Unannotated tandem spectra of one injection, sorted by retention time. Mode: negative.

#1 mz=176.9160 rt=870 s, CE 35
96.959 100
97.039 2
176.916 4

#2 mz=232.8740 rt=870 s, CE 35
96.959 34
152.917 100
170.927 10
232.874 49

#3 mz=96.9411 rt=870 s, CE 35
79.956 100

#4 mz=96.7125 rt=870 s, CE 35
79.956 100

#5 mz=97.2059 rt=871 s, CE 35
79.956 100

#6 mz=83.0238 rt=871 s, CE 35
56.000 1
65.013 1
83.024 100

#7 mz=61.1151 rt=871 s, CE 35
60.992 100

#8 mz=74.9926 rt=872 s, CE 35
59.966 1
74.993 100

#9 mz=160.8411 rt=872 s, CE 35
69.919 30
70.994 26
71.049 33
72.966 31
74.032 28
80.916 100
111.916 34
134.035 33
146.087 32

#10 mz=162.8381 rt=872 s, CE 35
80.045 52
80.048 55
82.040 50
83.024 59
96.957 57
105.145 62
121.051 100
136.051 71

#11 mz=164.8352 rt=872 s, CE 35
60.057 11
82.040 100
121.028 89
136.939 83
149.009 82

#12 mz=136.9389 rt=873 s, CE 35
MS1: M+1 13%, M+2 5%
136.939 100

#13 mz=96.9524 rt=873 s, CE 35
79.956 100

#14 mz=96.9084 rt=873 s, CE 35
79.956 100

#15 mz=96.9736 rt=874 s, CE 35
79.956 100

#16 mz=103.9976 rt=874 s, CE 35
60.008 100
100.376 6

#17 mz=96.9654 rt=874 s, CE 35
79.956 100

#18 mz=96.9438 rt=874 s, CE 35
79.956 100

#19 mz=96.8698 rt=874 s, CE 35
79.956 100

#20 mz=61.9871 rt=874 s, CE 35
61.987 100
61.995 31

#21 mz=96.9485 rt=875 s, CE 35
79.956 100

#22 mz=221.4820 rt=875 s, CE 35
80.022 21
89.893 16
98.955 19
106.054 19
116.953 17
138.937 100
140.012 20
140.932 97
140.941 30
146.036 18
213.001 19

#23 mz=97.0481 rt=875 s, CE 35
79.956 100

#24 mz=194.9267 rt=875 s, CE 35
96.959 100

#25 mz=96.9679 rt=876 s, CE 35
79.956 100

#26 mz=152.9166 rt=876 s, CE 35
152.917 100

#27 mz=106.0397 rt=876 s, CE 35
59.995 1
64.018 11
65.013 13
79.029 1
106.040 100

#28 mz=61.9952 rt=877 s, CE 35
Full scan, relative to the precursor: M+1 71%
61.987 100
61.995 30

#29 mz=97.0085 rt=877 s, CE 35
79.956 100

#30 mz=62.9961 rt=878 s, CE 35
62.996 100

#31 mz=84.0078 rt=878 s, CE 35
57.033 100

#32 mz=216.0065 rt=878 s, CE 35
96.959 71
136.939 100

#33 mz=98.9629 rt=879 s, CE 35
81.952 19
98.963 100

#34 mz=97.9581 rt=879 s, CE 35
80.955 4
80.960 1
81.952 2
97.958 100

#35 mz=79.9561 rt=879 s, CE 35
79.956 100

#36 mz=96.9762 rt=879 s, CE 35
79.956 100

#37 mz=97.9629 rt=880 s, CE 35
80.955 22
81.952 6
97.963 100

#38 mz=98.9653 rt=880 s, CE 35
81.952 18
98.963 100

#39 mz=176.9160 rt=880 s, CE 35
96.959 100
97.040 2
176.916 4

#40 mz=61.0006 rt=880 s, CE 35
60.992 100

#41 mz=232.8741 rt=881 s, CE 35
96.959 42
152.917 100
170.927 9
232.874 48

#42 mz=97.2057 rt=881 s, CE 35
79.956 100

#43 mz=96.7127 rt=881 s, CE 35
79.956 100

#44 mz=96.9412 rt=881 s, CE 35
79.956 100

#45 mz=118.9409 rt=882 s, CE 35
95.951 32
118.941 100

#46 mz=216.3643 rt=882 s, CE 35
96.959 76
136.939 100

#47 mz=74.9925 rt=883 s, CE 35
59.966 2
74.993 100

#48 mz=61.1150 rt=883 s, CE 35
60.992 100

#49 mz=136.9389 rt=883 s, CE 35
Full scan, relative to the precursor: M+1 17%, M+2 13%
136.939 100

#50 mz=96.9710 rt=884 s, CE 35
79.956 100

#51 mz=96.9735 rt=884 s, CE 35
79.956 100

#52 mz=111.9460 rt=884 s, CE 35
52.319 8
57.474 7
60.284 7
61.500 7
79.956 100

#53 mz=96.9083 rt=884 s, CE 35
79.956 100

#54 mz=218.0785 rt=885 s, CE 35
96.959 17
97.958 4
98.955 9
136.939 24
137.940 100
138.936 45
155.950 2

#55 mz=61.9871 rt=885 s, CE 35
61.987 100
61.995 26

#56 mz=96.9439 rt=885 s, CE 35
79.956 100

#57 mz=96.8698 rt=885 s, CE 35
79.956 100

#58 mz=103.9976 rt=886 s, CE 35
51.959 5
60.008 100
70.060 5
70.062 5
73.099 4
97.095 6

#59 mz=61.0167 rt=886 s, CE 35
60.992 100

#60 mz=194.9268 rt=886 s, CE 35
96.959 100

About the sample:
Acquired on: Q Exactive
Treatment: 13C7,15N-labelled homarine
Time: 48 hours
Dose: 90 nM
Latitude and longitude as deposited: 48.15 N, 123.01 W
Material: marine particulate matter on filter
Method: HILIC negative mode DDA
Setting: Puget Sound seawater, 8 m depth, summer
Study: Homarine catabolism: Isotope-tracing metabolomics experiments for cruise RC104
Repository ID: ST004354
